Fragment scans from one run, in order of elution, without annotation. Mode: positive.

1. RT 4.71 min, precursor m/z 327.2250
101.0666=73.6|130.0493=98.1|147.0766=71.7|191.9467=73.6|263.1451=83.0|268.2677=54.7|282.1974=73.6|284.1937=98.1|289.9194=66.0|309.2196=100.0|318.1611=60.4|325.1270=62.3|325.1815=88.7|325.2866=56.6

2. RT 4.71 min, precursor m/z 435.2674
185.8359=20.7|216.0655=17.9|217.0819=21.5|219.7852=20.3|248.8734=23.6|364.9968=18.3|365.1603=20.7|365.2795=100.0|366.2841=24.8|367.2770=18.7|389.2588=17.5|433.2041=24.8|433.2534=17.5|435.2713=43.5

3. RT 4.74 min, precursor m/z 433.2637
107.0822=13.5|231.1286=19.3|235.0819=12.1|240.2366=15.9|240.2921=16.6|365.2733=100.0|366.2804=23.4|377.2197=12.1|388.2229=15.5|409.9257=13.1|416.1508=12.8|417.2641=13.1|431.2677=15.2|431.3049=13.5

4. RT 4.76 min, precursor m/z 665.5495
175.1180=34.3|240.2336=25.5|240.9252=37.2|259.0641=30.7|262.2239=43.8|263.2034=29.2|323.2663=100.0|365.2808=27.7|455.1959=24.1|485.0987=26.3|558.1901=25.5|558.2606=24.1|615.3125=36.5|661.7095=42.3

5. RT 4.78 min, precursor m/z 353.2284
112.9966=10.2|129.0029=6.8|171.1088=12.4|253.0955=13.8|279.1633=7.0|293.0799=7.4|309.1870=7.0|311.0305=7.4|315.0634=12.2|317.1610=6.3|335.2099=14.2|347.3517=6.8|351.2237=6.5|353.2304=100.0

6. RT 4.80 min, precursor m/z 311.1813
97.0632=21.1|139.1176=21.6|153.1231=24.3|177.0882=20.2|261.1794=20.6|270.1135=24.3|273.1775=27.5|277.2245=23.9|285.1676=20.2|291.1917=24.8|309.1186=33.0|309.1322=24.8|309.2090=19.3|311.1825=100.0

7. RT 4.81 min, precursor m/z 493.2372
135.0745=64.6|145.0987=60.0|168.9908=86.1|190.0927=76.9|296.3359=64.6|304.1817=73.8|305.1196=56.9|432.2603=53.8|436.3208=58.4|437.3441=100.0|445.1328=78.5|457.3000=66.2|490.2364=60.0|491.2990=72.3

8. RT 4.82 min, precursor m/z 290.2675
106.0488=13.8|106.0939=11.8|109.0997=8.5|197.1350=8.7|217.1934=8.3|236.9257=8.5|254.2477=10.8|255.2506=8.3|261.0732=8.0|270.2894=10.0|272.2569=47.0|273.2709=10.2|288.2903=100.0|290.2663=79.8

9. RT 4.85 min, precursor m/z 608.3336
236.7970=21.5|271.1638=19.1|298.1751=20.7|335.1892=19.9|340.2073=24.4|347.1920=19.5|359.2287=20.3|547.3663=20.7|551.3174=24.0|561.2456=17.9|583.5437=19.1|597.3412=19.5|606.8056=21.5|608.3370=100.0

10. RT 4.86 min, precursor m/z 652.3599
302.8363=26.2|353.2595=25.5|434.0247=27.5|467.8170=26.2|471.2543=33.5|478.8587=26.2|601.6832=34.9|617.2885=26.2|633.3389=34.9|649.3011=33.5|649.3544=31.5|649.6866=27.5|650.8488=28.2|652.3634=100.0

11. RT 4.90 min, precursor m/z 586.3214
144.0675=10.4|172.1360=9.9|193.1038=14.7|198.1395=12.6|199.0993=12.6|225.1135=10.4|277.1748=10.9|298.9248=10.4|317.2813=11.6|353.1736=10.9|583.3414=10.4|583.5679=15.2|584.8068=12.1|586.3218=100.0

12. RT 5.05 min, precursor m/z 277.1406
89.9246=8.0|129.9109=5.7|133.0213=5.5|141.8896=6.1|174.1315=8.2|199.1269=6.8|230.0979=2.9|235.0026=8.7|244.2792=8.6|253.7544=6.3|257.0624=12.2|275.1627=17.5|277.1396=100.0

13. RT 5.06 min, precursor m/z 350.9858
215.0282=50.5|225.1105=36.5|246.0056=38.3|272.9755=64.5|274.9746=36.5|292.0924=46.7|307.1324=47.7|309.1377=56.1|322.9146=34.6|334.1797=41.1|341.1624=36.5|347.3552=48.6|348.9908=100.0|349.2407=53.3

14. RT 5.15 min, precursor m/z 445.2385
245.0795=3.7|268.2777=3.8|279.1300=4.3|340.2368=4.4|383.2041=4.6|398.2239=5.1|399.3367=4.9|402.2973=3.8|434.7634=3.9|439.7325=3.7|442.7343=5.4|443.2370=4.8|443.3543=5.9|445.2402=100.0

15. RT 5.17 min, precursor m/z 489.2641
133.0671=5.7|197.1097=6.5|199.1689=6.2|240.0144=6.4|270.2729=5.9|273.1008=7.1|315.8788=8.2|316.1654=7.6|415.2011=6.5|415.7406=6.7|444.1588=6.7|459.2169=5.7|483.2412=7.6|489.2675=100.0

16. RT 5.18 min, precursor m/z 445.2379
133.0878=18.4|149.0960=15.7|171.1372=15.7|181.0832=16.4|195.7903=12.0|201.0496=11.7|226.1149=12.7|229.1206=19.7|322.3389=11.4|333.1553=16.1|340.3393=17.4|341.3277=13.0|427.2305=13.0|445.2416=100.0

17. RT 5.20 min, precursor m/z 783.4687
115.0858=32.7|136.9709=24.4|297.1552=41.0|321.0966=30.8|384.1863=28.9|483.3058=50.0|541.0749=25.0|551.0604=23.7|559.1022=26.3|741.4000=24.4|764.7595=27.6|772.8939=38.5|780.1204=35.9|783.4664=100.0

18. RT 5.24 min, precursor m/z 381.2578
109.0956=20.9|123.0885=25.2|135.0260=25.7|135.1185=18.0|177.1889=20.4|211.0659=21.9|222.9984=20.9|249.1845=19.4|256.2177=19.4|295.1894=24.3|299.1143=20.4|320.0991=20.9|379.3373=23.3|381.2594=100.0

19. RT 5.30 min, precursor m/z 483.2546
110.0770=35.7|173.0643=34.9|198.0807=34.1|225.1882=35.7|253.1144=49.6|282.9805=38.0|296.1578=33.3|333.1952=33.3|349.2906=33.3|425.2543=34.1|447.3022=34.1|462.3147=31.0|467.2836=33.3|483.2564=100.0

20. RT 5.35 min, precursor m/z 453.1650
207.1774=8.7|226.9478=9.9|228.1968=9.1|261.2501=8.9|289.1157=10.7|360.2102=8.3|367.1522=8.5|379.1355=8.3|393.3021=7.9|437.2026=8.5|442.9435=10.1|451.2284=8.7|451.2762=8.9|453.1675=100.0

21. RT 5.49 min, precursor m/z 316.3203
86.0398=5.2|106.0844=7.1|151.1420=5.4|177.1279=5.4|180.9467=6.8|192.0239=6.5|199.9928=5.9|222.1312=7.1|229.0755=7.8|242.2118=6.8|252.1178=6.7|314.2150=5.9|314.3314=12.8|316.3213=100.0

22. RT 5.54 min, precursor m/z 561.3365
82.0550=39.0|199.1717=44.1|221.1415=42.4|247.1354=48.3|263.1546=46.6|334.1514=39.8|345.1920=61.9|346.2111=38.1|371.1826=43.2|431.2550=38.1|540.3089=38.1|559.3134=44.9|559.3891=43.2|561.3394=100.0

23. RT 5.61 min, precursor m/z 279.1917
84.0686=50.8|95.0832=60.3|107.0452=65.1|123.0797=52.4|170.1833=60.3|187.1081=100.0|220.8755=68.3|235.1371=52.4|252.2699=69.8|261.1828=58.8|261.2085=66.7|261.2310=50.8|277.1699=74.6|277.2107=46.0

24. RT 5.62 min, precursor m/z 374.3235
155.1122=12.5|166.1030=15.7|205.9046=18.2|245.1075=12.5|248.0860=12.2|255.2322=48.0|269.2610=15.7|274.0985=14.4|305.2055=18.8|333.1846=17.2|347.1477=14.1|371.8581=21.3|372.2225=12.2|374.3250=100.0

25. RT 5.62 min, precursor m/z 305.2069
78.9532=4.9|153.0444=19.6|177.0485=20.9|205.1370=26.7|206.1102=22.2|218.1066=16.4|265.1831=17.3|267.1801=16.4|270.2143=12.4|299.3587=18.7|303.1413=12.4|303.1933=12.9|303.2349=14.7|305.2075=100.0

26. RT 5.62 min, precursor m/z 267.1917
107.0882=43.3|121.0807=39.2|147.1172=35.0|153.1256=67.5|187.1352=30.8|192.1895=35.8|209.1214=33.3|218.0655=38.3|229.1922=35.8|233.1817=47.5|249.1876=45.0|265.1773=58.3|265.2123=31.7|267.1920=100.0

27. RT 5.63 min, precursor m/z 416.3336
107.0823=31.7|119.0612=36.6|119.0846=39.0|212.0907=35.0|262.1227=43.1|280.1218=32.5|300.8930=29.3|301.1244=32.5|307.1918=34.2|341.2802=37.4|372.8605=45.5|373.1039=37.4|413.2703=35.0|416.3393=100.0

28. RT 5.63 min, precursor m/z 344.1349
106.0488=69.9|141.0919=60.3|203.1351=60.3|217.1934=54.0|240.2243=61.9|289.1711=50.8|301.1866=47.6|311.0164=57.1|327.1308=52.4|327.1668=49.2|328.1396=60.3|342.1596=66.6|342.2551=58.7|344.1331=100.0

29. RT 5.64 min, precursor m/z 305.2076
100.0725=6.6|151.9259=11.7|152.1051=6.8|200.0603=7.8|211.1726=5.6|229.1959=4.1|247.1962=10.5|277.2342=7.8|285.2917=12.4|287.2347=9.3|287.9706=6.8|288.9509=9.8|303.1955=15.6|305.2086=100.0

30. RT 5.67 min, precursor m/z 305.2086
186.8657=22.1|216.2206=18.2|224.1559=18.2|241.9579=25.1|281.0418=17.7|283.1545=23.4|285.2952=26.8|289.2150=17.7|298.7252=19.0|303.1503=27.3|303.1595=17.7|303.1892=34.6|303.3040=18.2|305.2101=100.0

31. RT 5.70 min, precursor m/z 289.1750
140.9312=70.9|191.0984=50.0|215.1830=30.6|217.0878=74.2|222.9122=58.1|227.9774=58.1|229.1148=37.1|229.1600=40.3|248.7699=46.8|250.9122=45.2|269.2173=64.5|287.1574=48.4|287.1988=74.2|289.1763=100.0

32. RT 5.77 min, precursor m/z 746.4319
365.1909=25.0|393.1246=20.8|426.2030=22.1|450.3044=20.0|602.3916=25.8|696.1359=23.8|700.7278=20.4|701.4076=20.0|723.0197=23.8|723.3882=20.4|743.7000=22.5|744.0619=20.8|744.4437=20.4|746.4406=100.0

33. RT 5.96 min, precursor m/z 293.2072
86.9952=25.2|97.9181=25.2|154.9759=30.8|181.0861=24.5|196.0440=30.1|232.7594=43.4|237.2200=23.8|244.7399=23.8|275.1984=39.9|277.2080=18.9|291.1613=21.7|291.1894=75.5|291.2326=27.3|293.2082=100.0

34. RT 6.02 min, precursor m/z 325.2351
142.9322=26.2|157.1014=29.5|161.0879=19.5|169.1589=32.9|170.1310=32.9|193.8872=36.9|285.2751=20.1|303.2899=26.2|307.2577=21.5|307.3030=24.8|309.8242=27.5|322.9072=28.2|323.1898=26.2|325.2370=100.0

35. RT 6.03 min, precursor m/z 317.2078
125.9534=24.0|167.1947=27.4|249.1465=24.6|273.1885=43.6|278.1397=22.4|279.0632=24.0|281.2853=22.4|296.2946=24.6|299.1933=96.6|299.3166=24.0|300.1957=24.0|315.1599=22.9|315.1935=49.2|317.2082=100.0

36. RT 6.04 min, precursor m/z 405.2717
219.2778=31.4|233.1480=20.6|248.2268=19.1|282.2709=22.7|325.1357=20.6|339.1580=19.1|339.1852=20.1|340.2108=25.8|364.1226=19.6|371.2516=22.7|385.1754=30.4|403.1556=22.2|403.2477=46.9|405.2674=100.0

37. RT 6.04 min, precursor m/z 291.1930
123.0420=13.9|144.0815=16.3|215.1448=6.7|217.1580=19.1|217.1932=18.7|231.1738=17.7|233.0964=19.1|234.0880=12.0|275.1928=24.4|276.1219=12.4|288.8798=8.1|289.1281=25.4|289.1656=26.3|291.1951=100.0

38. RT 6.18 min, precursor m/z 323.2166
126.8843=22.6|135.0767=34.5|187.0589=26.2|189.1334=20.2|206.9997=23.8|221.1504=26.8|224.7702=19.0|229.1930=26.2|281.1652=47.6|303.2242=22.0|309.2462=29.2|313.1931=22.6|321.2421=47.6|323.2183=100.0

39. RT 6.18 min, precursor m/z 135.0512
106.0672=74.0|109.0789=100.0|121.0806=68.0|135.0494=74.0

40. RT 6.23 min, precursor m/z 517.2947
192.1123=21.3|230.0980=25.5|234.1279=22.7|260.1833=25.0|277.2279=19.0|331.2258=18.5|415.7208=18.1|503.6041=23.1|507.3091=20.4|508.5397=18.5|514.3551=31.5|514.6152=31.5|515.3735=67.6|517.2964=100.0

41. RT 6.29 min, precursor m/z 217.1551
90.0606=29.5|149.1253=37.7|201.1882=38.5|209.0812=38.5|215.0984=43.4|215.1334=19.7|217.1564=100.0

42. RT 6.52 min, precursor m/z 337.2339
97.9713=10.9|103.8975=10.4|151.0736=9.2|167.0740=10.6|207.9890=8.5|291.0498=9.7|294.1883=10.4|295.1893=7.6|320.7795=13.9|323.6985=9.5|335.1311=7.9|335.1891=8.5|335.2259=9.5|337.2332=100.0

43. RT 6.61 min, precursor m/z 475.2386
178.8938=12.0|243.9993=9.5|249.1810=10.7|265.1020=10.7|316.2363=10.3|351.2050=9.5|411.3130=10.5|424.2752=32.6|424.7699=11.6|425.2792=10.3|455.3186=9.9|467.7740=10.5|473.3427=33.1|475.2386=100.0

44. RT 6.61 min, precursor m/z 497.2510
226.9521=12.2|283.1057=7.8|323.8487=8.4|362.9122=7.7|369.2297=8.8|373.7216=8.0|446.7845=9.7|448.2876=7.7|453.1934=7.5|467.2920=8.4|471.2456=8.0|471.3450=7.8|494.2812=9.0|497.2543=100.0

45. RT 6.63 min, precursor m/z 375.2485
127.1177=3.5|249.9359=6.8|273.1405=3.5|279.8887=4.2|284.0764=3.6|291.2156=4.9|315.1791=6.5|333.1265=7.3|333.1519=4.2|341.2214=5.0|355.2639=7.1|373.2334=3.7|373.2732=13.0|375.2494=100.0

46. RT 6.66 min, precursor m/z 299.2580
103.0511=41.5|137.1308=41.5|139.1529=49.0|191.1782=41.5|211.1699=41.5|221.1979=45.3|233.2235=100.0|257.1470=84.9|259.1564=56.6|261.1761=45.3|263.2409=42.5|279.2164=42.5|281.2439=74.5|297.2397=55.7

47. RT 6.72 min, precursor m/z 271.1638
111.0773=7.1|137.1247=6.6|179.1361=8.5|189.1581=8.5|197.1853=7.1|207.1716=7.8|209.1875=7.6|225.1886=13.5|226.2737=6.4|228.2028=8.2|229.2172=7.8|231.0983=8.3|243.1968=12.3|271.1653=100.0

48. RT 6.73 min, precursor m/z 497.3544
142.9370=51.0|271.1611=80.0|289.2048=31.7|355.3312=26.9|381.7287=26.9|385.1903=35.9|446.2929=33.8|464.2766=35.9|481.3576=33.1|494.3167=37.9|494.9718=47.6|495.2109=28.3|495.3039=29.0|497.3568=100.0

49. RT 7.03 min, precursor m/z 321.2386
128.0619=6.8|135.0491=6.2|223.2095=6.0|273.1701=5.2|279.1533=6.0|285.0366=7.3|296.0380=5.5|297.1777=9.3|305.8468=8.0|312.9153=5.2|318.2181=12.0|319.1494=5.7|319.2227=49.9|321.2412=100.0

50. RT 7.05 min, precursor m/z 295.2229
110.9809=11.9|144.0553=11.3|153.0517=11.0|158.9580=8.6|191.1809=17.5|205.1369=13.4|249.2597=12.2|251.2002=17.2|256.1601=11.9|257.2443=13.1|279.1697=10.4|293.1659=8.9|293.2075=11.3|295.2264=100.0

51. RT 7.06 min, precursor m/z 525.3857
109.0665=7.4|121.1025=8.3|128.0956=8.2|223.0967=6.9|285.1801=100.0|286.1838=52.5|387.2587=7.4|469.2947=7.5|483.3902=11.4|510.3931=7.7|522.3088=21.8|522.8085=18.5|523.3103=7.4|523.3634=8.7

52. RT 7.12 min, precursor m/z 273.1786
103.0714=5.5|109.1040=7.7|111.1173=8.1|117.8546=5.2|196.9368=7.2|212.2151=5.1|229.0517=5.8|230.2161=21.4|231.2268=5.8|235.7937=6.8|247.2186=6.4|248.2278=12.3|269.9135=9.4|273.1796=100.0

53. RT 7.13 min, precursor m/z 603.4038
142.9373=10.0|213.1501=11.0|232.7413=10.3|275.1872=12.2|321.2401=9.5|329.2078=10.5|337.2698=11.2|355.2791=11.2|360.3654=10.0|467.2753=9.8|478.2889=10.7|600.3275=10.5|601.3732=11.9|603.4045=100.0

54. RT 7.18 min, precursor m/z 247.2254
117.0887=47.9|134.9982=9.2|138.1755=28.9|156.0854=45.8|189.1608=19.7|191.1066=35.2|199.0005=21.1|219.8767=32.4|229.2166=100.0|230.2217=26.8

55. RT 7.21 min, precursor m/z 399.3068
97.0082=4.4|172.9646=3.4|231.2615=4.6|283.8747=3.1|302.0261=5.1|313.6893=3.4|342.1701=3.6|376.2959=4.1|380.3840=3.8|381.3448=5.9|396.3151=3.0|397.1998=13.0|397.2636=8.1|399.3077=100.0

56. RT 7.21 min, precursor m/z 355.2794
161.1055=3.9|164.9913=5.2|209.0693=4.4|220.9342=4.3|286.1865=3.8|311.1950=3.8|316.2608=4.0|317.3412=4.0|331.2905=4.2|331.3194=3.8|332.3025=4.6|340.3575=3.7|353.2903=3.8|355.2833=100.0

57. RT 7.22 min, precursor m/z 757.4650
161.1156=14.5|188.0973=15.1|221.1473=14.1|226.9505=17.4|442.2689=15.1|460.2068=13.5|617.0406=17.4|621.0369=18.0|721.4626=14.5|722.4416=18.0|724.1805=19.3|754.9111=16.4|754.9481=13.5|757.4628=100.0

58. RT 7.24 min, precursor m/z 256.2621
111.0774=11.9|123.1150=14.7|129.0842=13.7|166.1260=9.1|182.1644=12.8|186.8793=14.7|196.8334=15.3|212.9901=13.1|216.1358=12.8|216.8093=8.4|217.7863=10.0|236.2247=12.8|237.2199=12.5|256.2638=100.0

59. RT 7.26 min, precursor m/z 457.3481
166.0927=18.1|260.1126=18.6|320.2308=27.0|337.4013=19.4|381.2507=20.3|391.1973=17.3|392.2215=16.9|395.3021=16.0|402.0379=23.2|415.2380=19.8|438.3563=15.6|455.3359=18.1|455.8075=20.7|457.3502=100.0

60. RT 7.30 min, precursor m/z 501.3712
226.9656=14.9|237.9437=9.4|286.2102=10.6|299.1931=9.2|324.2605=10.6|362.9120=10.6|395.2145=8.4|436.1929=17.1|437.1981=9.2|446.8515=9.9|494.3428=10.9|498.3598=16.3|499.3682=21.0|501.3750=100.0

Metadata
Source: Homo sapiens
Instrument: maXis
Preparation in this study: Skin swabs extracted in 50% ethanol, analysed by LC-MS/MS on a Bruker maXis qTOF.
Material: facial skin swab
Time: day 9
Project: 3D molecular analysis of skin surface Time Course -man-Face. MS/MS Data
